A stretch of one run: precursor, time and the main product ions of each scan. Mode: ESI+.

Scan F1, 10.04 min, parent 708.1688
184.073 / 50.1
223.060 / 5.5
262.250 / 12.4
285.005 / 5.1
300.060 / 5.5
301.058 / 6.3
341.292 / 5.5
355.070 / 8.1
356.067 / 7.8
357.071 / 16.7
359.028 / 5.3
361.021 / 8.8
362.025 / 7.0
565.513 / 6.1
571.476 / 48.5
572.476 / 12.0
706.513 / 5.0
708.171 / 100.0

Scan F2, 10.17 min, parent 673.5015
335.221 / 9.2
336.221 / 3.5
391.243 / 3.4
392.241 / 3.6
671.495 / 2.9
673.503 / 100.0

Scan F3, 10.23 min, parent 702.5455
109.102 / 4.4
137.134 / 2.4
184.073 / 6.4
225.221 / 3.9
261.224 / 3.0
265.255 / 2.5
279.267 / 3.3
299.261 / 5.3
304.263 / 5.3
311.261 / 3.3
313.272 / 6.7
335.259 / 3.2
337.273 / 10.5
339.289 / 27.0
340.294 / 7.2
364.261 / 2.6
559.474 / 100.0
560.476 / 42.9
561.472 / 6.5
562.521 / 3.0
563.536 / 2.9
577.520 / 5.5

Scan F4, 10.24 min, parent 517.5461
184.074 / 6.8
517.545 / 100.0

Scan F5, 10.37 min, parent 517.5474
502.456 / 1.9
515.543 / 1.9
517.547 / 100.0

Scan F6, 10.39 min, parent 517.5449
184.068 / 1.9
514.524 / 1.9
517.545 / 100.0

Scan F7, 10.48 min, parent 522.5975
184.073 / 5.9
185.074 / 3.3
519.549 / 13.0
520.565 / 4.4
522.596 / 100.0

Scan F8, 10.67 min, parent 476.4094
137.058 / 5.8
151.076 / 30.2
165.053 / 13.1
165.090 / 12.3
167.070 / 100.0
168.073 / 10.1
175.075 / 5.3
177.090 / 7.2
179.070 / 11.4
181.088 / 7.3
189.090 / 12.4
193.086 / 20.7
203.104 / 8.4
207.104 / 28.0
217.122 / 8.7
221.118 / 10.3
235.135 / 6.3
287.198 / 5.4
413.341 / 9.3
431.349 / 74.0
432.355 / 28.0
473.342 / 7.9

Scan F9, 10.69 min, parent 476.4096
137.060 / 7.2
151.075 / 23.8
165.055 / 18.9
165.093 / 10.6
167.070 / 100.0
168.074 / 11.4
175.111 / 5.6
177.090 / 8.9
179.070 / 9.9
179.106 / 8.1
189.093 / 6.4
193.082 / 13.7
195.104 / 6.9
207.099 / 21.9
208.104 / 6.4
217.121 / 11.1
221.119 / 8.9
235.132 / 8.1
413.334 / 10.0
431.350 / 58.5
432.356 / 39.1
433.359 / 6.1

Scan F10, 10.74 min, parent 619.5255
261.222 / 10.9
269.934 / 5.7
289.942 / 5.8
291.940 / 6.6
331.953 / 12.4
333.948 / 6.1
335.260 / 13.5
341.305 / 18.2
342.308 / 5.6
351.959 / 9.9
353.950 / 6.3
373.965 / 8.7
393.972 / 28.2
413.978 / 17.2
415.971 / 15.9
455.986 / 31.8
457.988 / 6.1
475.995 / 30.1
477.988 / 48.4
540.006 / 100.0
541.009 / 10.7
558.018 / 43.7

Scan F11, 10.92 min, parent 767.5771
146.981 / 6.1
184.073 / 100.0
185.077 / 4.4
561.528 / 2.7
707.500 / 17.5
708.501 / 5.2
767.574 / 5.1

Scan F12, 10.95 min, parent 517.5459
515.351 / 4.5
517.547 / 100.0

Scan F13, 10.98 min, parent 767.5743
146.982 / 6.5
164.008 / 2.8
184.073 / 100.0
185.076 / 5.7
561.527 / 4.8
562.528 / 2.6
583.508 / 3.1
707.498 / 16.0
708.503 / 5.2
767.575 / 4.2

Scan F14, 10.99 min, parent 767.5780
146.982 / 7.3
184.073 / 100.0
185.076 / 4.9
561.525 / 5.0
583.512 / 2.3
707.499 / 17.6
708.507 / 5.9
764.517 / 3.1
767.577 / 5.1

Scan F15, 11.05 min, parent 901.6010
87.045 / 5.5
164.006 / 3.4
184.073 / 3.2
200.118 / 3.1
203.132 / 2.4
417.249 / 2.8
475.302 / 3.5
533.351 / 2.6
591.377 / 3.7
592.376 / 3.3
649.410 / 4.2
694.445 / 2.4
707.456 / 6.7
736.497 / 9.2
737.475 / 3.0
765.499 / 2.6
897.750 / 3.1
901.598 / 100.0

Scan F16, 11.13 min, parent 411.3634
109.066 / 100.0

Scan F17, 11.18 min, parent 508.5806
226.212 / 8.7
254.248 / 42.7
255.250 / 8.0
271.272 / 7.7
281.290 / 6.3
282.279 / 44.2
283.271 / 4.3
299.304 / 5.3
310.310 / 12.7
508.583 / 100.0

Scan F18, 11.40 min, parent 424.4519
172.167 / 6.6
200.200 / 10.4
228.238 / 2.9
256.262 / 4.5
284.299 / 2.5
424.453 / 100.0

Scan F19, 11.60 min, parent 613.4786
313.271 / 4.6
335.259 / 9.2
613.479 / 100.0

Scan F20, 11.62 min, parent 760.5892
86.096 / 2.6
120.967 / 5.1
124.999 / 2.1
146.982 / 4.1
164.009 / 10.4
184.073 / 100.0
185.077 / 5.9
599.494 / 3.2
621.483 / 9.0
622.488 / 3.2
635.465 / 3.7
636.467 / 2.3
707.497 / 2.6
719.466 / 4.0
757.506 / 2.2
757.557 / 4.1
758.489 / 3.0
760.582 / 10.1

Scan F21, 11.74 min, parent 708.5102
439.202 / 9.4
440.210 / 3.7
495.267 / 73.3
496.273 / 25.8
497.280 / 5.8
551.236 / 3.5
551.329 / 86.4
552.332 / 31.7
553.329 / 7.9
573.492 / 2.8
607.286 / 2.4
607.392 / 100.0
608.395 / 44.6
609.397 / 10.6
610.404 / 3.3
663.454 / 83.9
664.455 / 37.4
665.462 / 8.6
666.468 / 2.3
708.511 / 3.1

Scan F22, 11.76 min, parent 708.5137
439.206 / 13.1
440.210 / 4.0
495.201 / 2.6
495.267 / 76.2
496.267 / 23.4
497.271 / 2.9
551.329 / 96.9
552.332 / 41.5
553.335 / 7.5
607.391 / 100.0
608.394 / 54.7
609.397 / 8.8
663.455 / 83.3
664.458 / 46.7
665.459 / 10.2

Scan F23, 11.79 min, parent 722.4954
439.204 / 2.8
495.268 / 11.4
496.270 / 4.3
551.329 / 16.1
552.333 / 5.4
607.392 / 13.8
608.395 / 5.9
663.456 / 9.8
664.458 / 6.7
685.437 / 100.0
686.441 / 32.1
687.439 / 2.2

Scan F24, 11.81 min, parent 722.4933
439.202 / 2.0
495.268 / 13.9
496.272 / 4.6
551.331 / 16.0
552.332 / 7.7
607.393 / 14.8
608.398 / 7.6
663.455 / 13.0
664.461 / 5.7
685.437 / 100.0
686.440 / 39.4
687.444 / 2.4

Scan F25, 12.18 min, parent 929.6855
335.220 / 10.0
336.229 / 2.1
337.166 / 1.8
575.510 / 1.8
595.471 / 1.6
601.503 / 1.6
651.458 / 12.8
652.464 / 3.2
929.685 / 100.0

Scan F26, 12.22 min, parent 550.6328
547.587 / 5.2
550.630 / 100.0

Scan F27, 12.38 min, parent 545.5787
543.557 / 42.6
545.578 / 100.0

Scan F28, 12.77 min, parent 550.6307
298.349 / 4.7
547.578 / 6.1
550.628 / 100.0

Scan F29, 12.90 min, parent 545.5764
543.561 / 37.9
545.576 / 100.0

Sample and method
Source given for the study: food metagenome
Instrument: maXis
This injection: food description: white bean uncooked; extract: ethanol; method: C18 RP-UHPLC, positive mode LC-MS/MS, Bruker maXis Impact; material: White_beans_dry_cooked_NS_as_to_fat_added_in_cooking
Study: GFOP - Food - Plate22 grain complex
MassIVE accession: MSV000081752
